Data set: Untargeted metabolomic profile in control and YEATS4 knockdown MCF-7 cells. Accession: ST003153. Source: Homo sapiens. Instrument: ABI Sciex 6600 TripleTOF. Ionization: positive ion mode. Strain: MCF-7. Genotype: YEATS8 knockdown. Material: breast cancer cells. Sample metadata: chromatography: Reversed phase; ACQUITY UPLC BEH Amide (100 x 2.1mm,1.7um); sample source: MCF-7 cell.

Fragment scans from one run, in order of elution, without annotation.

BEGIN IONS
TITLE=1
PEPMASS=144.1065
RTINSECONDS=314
41.0385 5
43.0135 5
44.0502 5
45.0558 5
57.0358 12
58.0657 45
59.0735 18
60.0812 29
75.9453 5
85.0309 100
102.9732 5
END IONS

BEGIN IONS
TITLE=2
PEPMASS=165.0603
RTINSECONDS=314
40.9638 6
57.0337 6
77.0379 9
82.9983 100
85.0297 6
91.0605 6
92.0515 6
95.0500 12
101.0132 16
111.0091 43
123.0460 6
124.0286 6
147.0632 9
END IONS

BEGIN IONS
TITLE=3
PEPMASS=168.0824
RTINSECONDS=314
68.0504 22
80.0507 6
82.0548 6
83.0623 5
95.0610 100
97.0776 13
107.0632 17
109.0676 16
124.0880 15
END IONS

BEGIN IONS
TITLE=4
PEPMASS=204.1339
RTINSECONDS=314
43.0181 4
46.0660 5
57.0326 5
60.0834 4
71.0507 6
85.0297 100
95.0637 8
98.0618 4
102.9689 4
158.1376 6
END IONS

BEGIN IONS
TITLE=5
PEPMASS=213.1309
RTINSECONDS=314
41.0385 11
53.0381 11
70.0685 87
82.0688 21
84.0837 100
85.0309 32
98.0632 11
104.0484 11
110.0458 11
111.0580 21
112.9200 11
116.0718 21
122.0721 11
126.0416 11
132.0665 11
150.0695 21
154.1321 11
158.1340 11
END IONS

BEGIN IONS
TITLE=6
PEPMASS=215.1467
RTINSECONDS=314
70.0673 7
72.0826 100
98.9797 3
100.0817 3
112.0778 3
124.0818 3
215.1485 5
END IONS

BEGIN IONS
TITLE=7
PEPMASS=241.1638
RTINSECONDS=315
58.0679 21
72.0815 4
84.0811 8
98.9755 100
196.1034 6
196.9703 4
241.1633 65
END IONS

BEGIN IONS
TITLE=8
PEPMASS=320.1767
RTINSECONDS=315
56.0499 23
84.0811 76
85.0284 12
98.0604 23
100.0761 12
101.0739 12
104.0570 58
129.1067 35
130.0906 46
146.0696 100
147.1161 35
174.0573 12
176.8365 12
185.1359 12
229.1070 12
258.0035 12
258.1300 12
261.2371 12
END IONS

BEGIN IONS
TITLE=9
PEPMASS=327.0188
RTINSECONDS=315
70.0650 8
84.0811 8
98.9881 100
104.0585 8
109.0441 8
118.0897 8
137.0301 8
138.9633 8
146.0713 8
149.1601 8
153.0800 16
156.9680 8
191.0860 7
215.0310 8
228.0807 8
295.8640 8
313.9653 8
319.7968 8
END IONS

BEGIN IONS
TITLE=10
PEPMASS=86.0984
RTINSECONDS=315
42.9169 100
43.0366 86
44.0148 86
51.0551 86
54.0067 86
56.0531 86
59.0681 86
59.9713 86
61.9662 86
70.0651 86
END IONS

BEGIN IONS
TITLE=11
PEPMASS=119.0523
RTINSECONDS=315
41.0394 6
42.0348 19
43.0200 6
44.0521 12
45.0200 6
54.0170 6
55.0548 36
56.0594 100
57.0592 19
58.0679 19
59.0681 25
60.0824 19
62.9347 12
64.0534 6
65.0402 12
72.0827 25
73.0861 53
91.0565 12
END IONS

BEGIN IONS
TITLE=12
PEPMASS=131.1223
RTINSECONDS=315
43.0191 16
55.0548 7
60.0453 6
72.0827 100
114.0940 5
END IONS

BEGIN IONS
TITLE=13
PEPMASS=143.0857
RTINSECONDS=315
42.0376 5
43.0302 5
44.0512 5
45.0332 5
55.0548 10
56.0499 15
60.0475 10
68.0517 15
69.0465 5
70.0651 15
72.0815 100
83.0035 10
84.9157 5
97.0777 20
98.0884 10
111.0003 5
114.0925 15
143.0839 10
END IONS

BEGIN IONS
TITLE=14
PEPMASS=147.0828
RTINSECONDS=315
41.0376 6
42.0348 6
43.9207 6
44.0493 100
56.0520 12
57.9887 6
58.9990 6
64.9292 93
67.0549 12
69.0547 6
74.0069 6
84.0851 18
84.9922 6
91.0565 18
92.0530 6
101.0203 18
105.9581 12
133.9646 12
END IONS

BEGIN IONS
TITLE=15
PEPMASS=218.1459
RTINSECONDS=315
43.0154 4
44.0521 4
57.0306 4
60.0813 13
68.0505 9
69.0337 4
70.0686 4
71.0697 13
72.0481 4
79.0555 4
84.0464 17
85.0310 100
88.0404 9
96.0502 9
113.0575 9
134.0655 9
145.0795 13
159.0705 9
END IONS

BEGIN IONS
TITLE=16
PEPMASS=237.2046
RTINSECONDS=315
48.0169 9
57.0762 9
59.0530 9
80.0546 19
82.0524 9
107.0619 19
108.0500 19
118.0563 9
120.1082 9
124.1070 9
125.0748 100
146.0698 9
147.0361 9
148.8841 8
159.0669 9
176.8759 9
204.8244 9
209.8754 9
END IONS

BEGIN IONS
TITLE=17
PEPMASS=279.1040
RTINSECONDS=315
57.0720 10
149.0282 100
201.0526 17
279.1051 14
END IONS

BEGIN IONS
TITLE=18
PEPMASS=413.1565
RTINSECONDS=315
46.0680 7
70.0674 7
74.0613 7
116.0704 14
120.0697 20
136.0646 53
149.0247 84
155.0776 7
158.0918 7
162.0515 20
201.0626 14
213.1313 34
248.0983 7
252.1413 7
279.1004 14
281.1090 100
310.8755 7
311.0416 7
END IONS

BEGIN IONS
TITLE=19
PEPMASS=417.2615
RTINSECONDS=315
70.0674 2
86.0983 26
116.0735 2
156.1172 7
158.0971 8
175.1234 29
197.1382 3
215.1405 2
225.1361 7
243.1493 2
271.1863 23
288.2104 3
369.2333 3
375.2391 2
382.2214 2
387.2550 2
399.2440 6
417.2629 100
END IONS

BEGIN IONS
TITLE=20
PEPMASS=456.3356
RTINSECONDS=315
70.0662 6
84.0838 6
86.0970 11
147.1197 6
175.1234 6
176.8797 6
184.0744 8
185.1705 14
226.1684 6
244.1759 100
357.2635 6
358.8351 6
399.2552 6
417.2600 28
456.3353 34
END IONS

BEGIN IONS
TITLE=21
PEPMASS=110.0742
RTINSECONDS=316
43.0412 43
49.9634 43
55.0444 43
56.0510 100
57.9577 43
62.0913 43
65.0413 50
66.0380 43
68.0517 43
69.0500 43
75.0357 43
76.0642 43
77.0430 43
79.0530 43
81.0459 50
83.0598 50
93.0480 50
95.0186 50
END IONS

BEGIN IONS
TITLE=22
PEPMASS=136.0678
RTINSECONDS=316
55.0340 4
65.0141 9
67.0295 11
91.0606 24
92.0274 21
94.0430 6
109.0516 9
118.0456 4
119.0371 100
136.0663 86
END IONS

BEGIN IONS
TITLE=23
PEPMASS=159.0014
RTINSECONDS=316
44.0521 7
54.9840 15
57.0582 7
59.0498 7
67.0318 7
68.0459 15
70.0709 7
71.9527 15
72.0827 30
84.0838 7
85.0285 7
98.9784 100
112.0214 7
114.0534 7
115.0582 15
117.0552 7
119.0417 15
141.1021 15
END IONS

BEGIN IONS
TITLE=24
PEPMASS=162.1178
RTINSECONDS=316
40.9207 33
42.0330 29
43.0182 67
45.0379 29
56.0531 33
58.0701 67
60.0813 100
72.0839 33
78.9856 33
81.0725 33
84.0451 100
85.0349 67
86.9874 33
98.0953 67
98.9770 67
103.0446 33
118.0685 33
130.0475 67
END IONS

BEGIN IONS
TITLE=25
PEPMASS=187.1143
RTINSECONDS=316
70.0662 100
END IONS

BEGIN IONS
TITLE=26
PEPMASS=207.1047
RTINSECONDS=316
42.0330 5
43.0182 5
44.0512 5
56.0499 58
57.0380 5
60.0453 100
70.0662 100
74.0613 88
84.0464 10
85.0181 5
88.0391 5
98.0675 5
102.0584 16
106.0536 5
116.0750 5
120.0697 16
130.0539 16
148.1100 10
END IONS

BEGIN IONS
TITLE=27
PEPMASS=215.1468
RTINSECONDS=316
60.0802 4
70.0686 4
72.0815 100
98.0577 4
154.9376 4
156.0645 4
169.1367 4
215.1487 7
END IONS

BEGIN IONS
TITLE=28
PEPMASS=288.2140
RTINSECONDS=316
42.0357 15
45.0454 15
60.0573 31
70.0662 31
72.0863 31
83.0880 15
86.0996 100
95.0529 15
98.9742 15
110.0636 15
115.0944 15
116.0735 31
130.0988 15
133.0131 15
156.1189 31
158.0989 46
175.1234 93
288.2128 31
END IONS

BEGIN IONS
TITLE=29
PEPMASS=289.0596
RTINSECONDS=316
51.9558 15
75.9159 15
76.0397 29
86.1009 44
88.0061 15
112.0288 44
116.0190 15
124.0412 15
128.1076 29
135.0844 15
139.0529 15
140.0224 93
149.1431 15
158.0353 73
165.9967 15
175.1364 29
186.0283 73
243.0529 100
END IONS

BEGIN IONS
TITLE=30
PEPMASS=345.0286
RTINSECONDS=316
70.0639 100
81.0434 25
98.9854 50
128.1696 25
130.9401 50
159.0829 50
160.9067 25
169.0892 25
171.1201 50
226.8516 21
229.0881 21
230.0740 21
230.7417 21
231.0578 21
238.1134 25
243.0463 25
248.0585 25
327.2414 25
END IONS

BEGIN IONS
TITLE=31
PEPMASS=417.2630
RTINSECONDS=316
60.0573 1
70.0651 3
86.0996 26
112.0868 3
115.0914 3
116.0750 2
156.1189 4
158.0971 8
175.1234 33
197.1323 4
225.1297 7
243.1449 2
271.1863 13
288.2104 2
375.2391 1
387.2522 1
399.2496 8
417.2600 100
END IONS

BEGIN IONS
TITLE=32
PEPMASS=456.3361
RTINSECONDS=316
70.0662 4
84.0799 4
86.0970 12
112.0898 4
147.1214 5
156.1154 4
175.1234 12
185.1725 5
197.1382 5
225.1297 8
226.1621 6
244.1738 58
271.1840 12
357.2715 4
417.2686 100
456.3383 11
END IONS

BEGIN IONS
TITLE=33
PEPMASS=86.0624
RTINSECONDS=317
40.0070 86
40.9638 86
41.9547 86
42.9141 86
43.0560 86
44.0567 100
45.9621 86
48.9111 86
49.0409 86
50.9006 86
51.0521 100
53.0433 86
56.9489 86
58.9440 86
60.9493 86
62.0326 86
64.9235 86
86.0592 100
END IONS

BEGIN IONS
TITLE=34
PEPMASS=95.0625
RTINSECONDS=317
40.0275 86
40.9935 100
42.0348 100
43.0449 86
47.0065 86
51.0250 86
52.0166 86
53.0382 86
54.0356 100
55.0402 86
59.0163 86
60.0148 86
62.0824 86
62.9458 86
67.0307 100
67.9404 86
68.0528 100
77.0405 100
END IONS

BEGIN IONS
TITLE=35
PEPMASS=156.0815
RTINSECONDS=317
56.0520 21
56.9658 8
58.0657 8
60.0812 8
68.0505 5
72.0815 5
81.0484 5
82.0536 22
83.0611 62
85.0751 5
93.0480 22
95.0611 13
96.0612 5
110.0724 100
119.0769 5
END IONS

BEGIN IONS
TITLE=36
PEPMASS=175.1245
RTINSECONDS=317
43.0541 6
60.0573 19
70.0662 100
73.0344 9
84.0812 6
88.0272 6
93.0534 6
100.0241 6
109.1176 6
110.0695 6
129.0509 6
130.0971 6
132.0520 6
END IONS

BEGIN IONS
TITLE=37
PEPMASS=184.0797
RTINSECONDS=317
45.0369 13
56.0520 5
60.0823 10
70.0697 5
71.0744 24
82.9996 35
86.0996 100
91.0578 8
98.9867 60
101.0132 5
104.1087 10
111.0092 13
121.0418 42
124.0255 5
125.0041 94
149.0367 46
166.0691 8
184.0782 5
END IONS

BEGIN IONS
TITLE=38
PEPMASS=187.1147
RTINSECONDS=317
70.0674 100
END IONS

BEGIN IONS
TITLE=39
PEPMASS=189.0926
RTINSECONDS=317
70.0662 100
84.0812 14
END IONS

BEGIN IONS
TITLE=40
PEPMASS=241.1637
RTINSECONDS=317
54.9881 5
58.0657 13
84.0799 7
98.9783 100
128.1107 4
144.1078 5
196.1055 14
241.1612 70
END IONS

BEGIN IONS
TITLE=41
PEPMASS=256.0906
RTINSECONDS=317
45.0331 10
55.0173 10
57.0380 5
59.0519 5
61.0283 5
69.0348 5
73.0296 21
78.0342 5
80.0495 5
89.0627 5
97.0624 5
98.9783 46
103.0403 5
124.0427 100
136.0842 5
165.0673 5
179.0713 5
241.1743 10
END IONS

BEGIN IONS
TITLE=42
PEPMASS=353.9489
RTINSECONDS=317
62.9302 13
86.0670 4
104.0743 13
124.0443 13
162.0568 4
223.9903 4
250.9910 4
256.0952 4
271.8856 4
279.1190 4
281.1325 4
285.9054 100
300.3215 4
303.9074 4
312.9255 13
313.9207 13
340.9319 43
341.9265 21
END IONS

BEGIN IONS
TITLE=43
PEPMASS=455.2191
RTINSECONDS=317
70.0639 6
76.0176 6
121.1547 6
176.8833 12
179.0901 6
233.0658 6
272.2773 6
299.1123 18
311.7185 6
364.1603 6
373.9768 6
375.0674 6
381.2054 6
395.1824 29
396.1917 6
425.2091 12
437.2119 23
455.2160 100
END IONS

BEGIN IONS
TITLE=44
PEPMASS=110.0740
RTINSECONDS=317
41.9038 43
43.0293 43
54.9413 43
56.0511 100
56.9543 43
63.0898 43
67.0412 50
71.9481 43
79.9843 43
81.8833 43
82.0550 50
83.0587 50
86.0411 43
88.9647 43
93.0441 43
96.0215 43
101.9010 43
103.9412 43
END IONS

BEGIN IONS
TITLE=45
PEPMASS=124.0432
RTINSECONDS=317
42.0349 100
95.0640 4
END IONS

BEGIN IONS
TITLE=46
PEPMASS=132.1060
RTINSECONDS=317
41.0395 24
43.0192 14
44.0503 100
56.0605 12
57.0604 6
58.0648 6
60.0422 9
62.9292 30
69.0747 12
72.0840 41
73.0838 60
86.0998 30
115.0991 12
END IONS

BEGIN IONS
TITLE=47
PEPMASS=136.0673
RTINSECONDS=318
55.0320 3
65.0403 5
67.0320 7
77.0406 3
82.0410 8
91.0580 25
92.0248 16
94.0418 11
107.0548 3
109.0561 3
119.0373 100
136.0665 22
END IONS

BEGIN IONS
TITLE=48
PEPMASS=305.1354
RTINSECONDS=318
95.0613 23
110.0770 47
112.0945 47
119.0404 35
124.0806 47
150.0561 100
156.0841 23
199.1008 23
214.1052 35
215.1120 23
226.1054 35
232.1168 47
242.1033 23
243.1365 35
244.1127 23
252.0881 23
261.1470 23
270.0955 85
END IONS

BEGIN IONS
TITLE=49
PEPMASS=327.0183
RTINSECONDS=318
62.9492 4
70.0675 7
72.0482 4
80.9715 4
88.0445 4
98.9869 100
110.0741 4
125.0200 4
150.0578 4
153.0718 4
154.0557 4
155.0884 4
156.9720 4
174.9972 4
210.0896 4
215.0295 4
216.0509 4
227.1548 4
END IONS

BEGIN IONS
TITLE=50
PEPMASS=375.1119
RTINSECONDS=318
40.9621 50
98.9883 50
115.0825 50
120.0499 100
160.9052 50
167.0834 50
173.1282 100
175.1255 100
176.8781 100
196.0371 50
199.1604 50
215.0337 50
273.6967 50
276.8257 50
277.1391 50
302.1442 50
310.1752 50
322.1594 50
END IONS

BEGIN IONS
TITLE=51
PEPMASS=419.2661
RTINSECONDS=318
70.0675 5
86.0972 22
87.1016 6
112.0900 4
149.0267 4
158.0956 5
159.1044 4
175.1255 19
176.1275 7
177.1230 4
198.1402 5
226.1329 4
227.1420 4
271.1891 4
272.2014 4
273.1924 8
401.2549 11
419.2698 100
END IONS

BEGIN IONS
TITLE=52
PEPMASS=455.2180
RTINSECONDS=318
85.0817 16
86.0972 16
88.0234 16
96.1069 16
104.1089 16
116.0706 33
120.0822 16
158.1186 16
159.1027 16
161.0390 16
175.1236 16
299.1251 65
328.1272 33
395.1805 95
396.1701 49
408.1845 33
419.2726 89
437.2128 100
END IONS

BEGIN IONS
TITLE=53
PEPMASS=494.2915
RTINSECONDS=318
70.0652 13
87.8626 13
120.0807 13
129.0719 13
136.0780 27
185.0982 13
221.1080 13
244.1193 13
251.1028 27
310.1455 27
324.8261 13
330.1082 13
348.0562 13
366.1967 27
378.0654 13
395.1805 27
437.2099 13
494.2908 100
END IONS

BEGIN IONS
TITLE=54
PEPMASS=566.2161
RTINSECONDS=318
50.9869 16
91.0111 16
104.0545 31
147.0824 100
174.0615 16
185.0638 16
187.1113 31
226.0885 16
244.1039 31
245.0842 31
247.0837 16
251.8784 31
262.1177 47
305.1146 16
375.1472 16
393.1743 47
467.3719 16
494.3095 16
END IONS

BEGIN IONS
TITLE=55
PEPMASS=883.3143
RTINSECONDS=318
46.9517 6
64.9859 6
147.0756 6
164.0401 6
250.2217 6
300.6924 6
302.3543 6
350.8015 6
416.8446 6
426.1494 6
433.7522 12
443.8023 6
445.0466 6
501.9251 6
564.4345 6
574.5797 6
628.7880 6
883.3187 100
END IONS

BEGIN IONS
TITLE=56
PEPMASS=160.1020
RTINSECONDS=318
56.0510 7
57.0592 4
68.0493 7
70.0650 7
71.0022 4
72.0827 11
85.0129 4
86.0057 11
88.0206 4
98.0633 4
99.0734 4
100.0804 100
114.0429 11
115.0808 4
117.0353 4
123.0446 4
140.1322 4
160.1001 7
END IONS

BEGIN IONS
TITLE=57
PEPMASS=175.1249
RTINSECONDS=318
42.0330 9
43.0302 3
54.0356 6
57.0645 3
60.0573 9
68.0517 3
70.0674 100
71.0424 3
72.0839 6
73.0284 6
74.0044 3
84.0863 3
85.0155 6
88.0246 6
98.0647 6
116.0764 6
130.0731 9
132.0456 6
END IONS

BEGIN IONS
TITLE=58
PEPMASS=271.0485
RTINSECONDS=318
45.9840 20
53.9395 20
70.0662 60
71.0152 20
81.0649 20
83.9910 20
96.0639 20
114.9225 20
119.0815 20
123.0617 20
124.0646 20
134.0654 40
150.0592 40
152.0733 100
155.0565 20
175.0954 40
176.0954 40
219.0893 40
END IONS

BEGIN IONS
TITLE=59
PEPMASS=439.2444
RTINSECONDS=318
70.0709 20
116.0795 20
131.1299 20
152.0698 20
176.8758 20
193.9858 20
252.0184 17
259.9442 17
263.3016 17
265.9719 17
268.9483 17
273.1151 17
283.1366 40
350.1719 20
379.2077 100
380.1305 20
421.2424 20
431.1415 20
END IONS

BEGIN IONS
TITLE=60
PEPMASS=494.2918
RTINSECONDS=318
77.0195 20
120.0820 40
125.8903 20
131.1154 20
136.0809 20
221.0992 20
251.1090 20
298.3398 17
326.2276 20
330.1637 20
356.2307 20
366.2014 20
379.1940 20
380.1524 20
463.0515 20
464.1499 20
476.1650 20
494.2898 100
END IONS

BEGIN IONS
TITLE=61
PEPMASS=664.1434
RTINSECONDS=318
136.0678 40
176.8833 20
232.1013 20
328.1087 20
348.0633 20
387.9576 17
413.8735 20
428.0538 100
494.3054 20
501.5400 20
524.0803 60
530.4310 20
539.9341 20
542.1014 60
545.9005 20
578.2901 20
606.2897 20
657.4429 20
END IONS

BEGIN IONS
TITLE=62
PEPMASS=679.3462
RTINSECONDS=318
120.0604 12
136.9414 12
219.0956 24
428.0655 12
440.4002 10
440.7925 10
443.4521 10
443.9612 10
479.6736 10
484.8276 10
524.0578 12
542.0556 12
594.5813 12
624.3016 12
639.9720 12
646.5269 12
664.3218 12
679.3439 100
END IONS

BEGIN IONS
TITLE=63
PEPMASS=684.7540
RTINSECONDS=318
86.0996 33
228.1403 33
321.9368 33
341.0279 33
355.0938 67
356.0849 33
384.9297 33
390.8390 33
416.2098 33
429.1012 67
430.1178 67
441.0375 33
455.0901 33
480.8286 33
508.0540 33
523.2956 33
679.3439 100
684.7539 100
END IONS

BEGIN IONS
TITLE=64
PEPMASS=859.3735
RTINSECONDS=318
92.8881 6
176.8833 6
180.0298 6
293.9696 6
301.0453 6
338.8798 6
416.8437 13
505.8264 6
559.3730 6
579.3585 6
599.6708 6
659.8089 6
666.1523 6
684.2208 6
684.7686 6
731.7570 13
844.7930 13
859.3767 100
END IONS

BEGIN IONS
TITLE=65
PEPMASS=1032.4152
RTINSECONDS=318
84.0090 10
196.2020 10
223.7464 21
274.2683 10
277.8994 10
363.4285 10
375.1682 21
402.3809 10
410.0342 10
416.0521 10
423.3044 10
428.0713 21
513.1381 10
525.3841 31
623.3784 21
690.2075 10
859.3891 21
1032.4189 100
END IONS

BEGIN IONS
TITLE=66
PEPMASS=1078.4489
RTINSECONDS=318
58.9936 4
107.0734 4
374.0258 4
416.4736 4
428.0568 13
441.7431 4
472.3058 4
523.8455 4
525.3873 4
646.7877 4
647.9284 4
689.2737 4
699.9966 4
974.8705 4
997.3510 4
1008.6025 4
1032.4280 13
1078.4429 100
END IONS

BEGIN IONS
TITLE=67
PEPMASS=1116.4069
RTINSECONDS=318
141.8995 7
169.1549 7
261.8078 7
428.0509 7
525.3873 7
768.7626 7
795.9279 6
803.1364 6
807.1201 6
811.7382 6
876.2180 7
994.2732 7
996.1929 7
1047.4061 7
1054.8147 7
1078.4336 26
1078.5444 7
1116.4127 100
END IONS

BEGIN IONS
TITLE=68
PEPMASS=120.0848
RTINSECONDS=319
43.0191 10
44.0511 5
55.0548 5
58.0668 100
59.0746 44
60.0812 21
72.0815 5
74.0963 5
102.0924 83
END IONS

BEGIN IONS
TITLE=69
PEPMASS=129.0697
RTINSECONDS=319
42.0348 47
43.0191 6
44.0511 3
52.9174 3
55.0444 3
56.0520 6
58.0636 13
59.0714 10
68.0493 6
70.0744 3
81.0472 3
82.0549 6
83.0636 100
84.0644 3
95.0679 3
100.0396 6
102.0953 13
111.0551 6
END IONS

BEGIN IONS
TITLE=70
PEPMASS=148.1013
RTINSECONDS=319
41.0412 4
42.0357 4
43.0172 4
44.9803 5
46.9959 30
56.0499 14
57.0709 5
58.0700 3
67.0548 41
69.0640 5
74.0068 100
83.0662 3
84.0825 68
85.0647 7
88.0232 21
102.0044 9
106.9077 3
120.0096 4
END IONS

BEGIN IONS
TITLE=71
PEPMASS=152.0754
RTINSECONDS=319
42.0375 24
46.9786 12
56.0499 59
63.0082 47
67.0571 35
70.0286 12
74.0093 24
77.0392 12
79.0555 24
80.0545 12
81.0371 12
84.0812 47
88.0417 12
89.0242 12
94.0675 24
106.0666 35
107.0763 100
134.0605 35
END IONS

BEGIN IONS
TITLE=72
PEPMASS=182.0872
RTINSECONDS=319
77.0380 7
91.0565 100
95.0515 40
98.9797 7
99.9806 6
107.0502 3
118.0700 4
119.0524 50
123.0477 44
136.0793 32
147.0480 4
END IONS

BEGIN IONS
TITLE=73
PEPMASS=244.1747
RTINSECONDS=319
56.0510 20
69.0734 20
70.0697 20
81.0371 20
82.9983 40
84.0490 80
87.0607 20
91.0552 100
95.0515 60
98.9769 20
100.0297 20
101.0147 40
103.0389 20
110.0753 80
111.0062 40
119.0508 100
123.0430 40
136.0859 60
END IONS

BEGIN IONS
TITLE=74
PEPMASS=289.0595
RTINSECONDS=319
46.0679 15
76.0262 15
84.0464 15
86.0983 15
88.0272 15
112.0258 60
116.0204 45
120.1051 15
128.1059 30
140.0240 60
146.9270 15
158.0317 60
169.0452 30
170.1214 30
186.0301 100
215.0600 30
223.9840 45
243.0528 74
END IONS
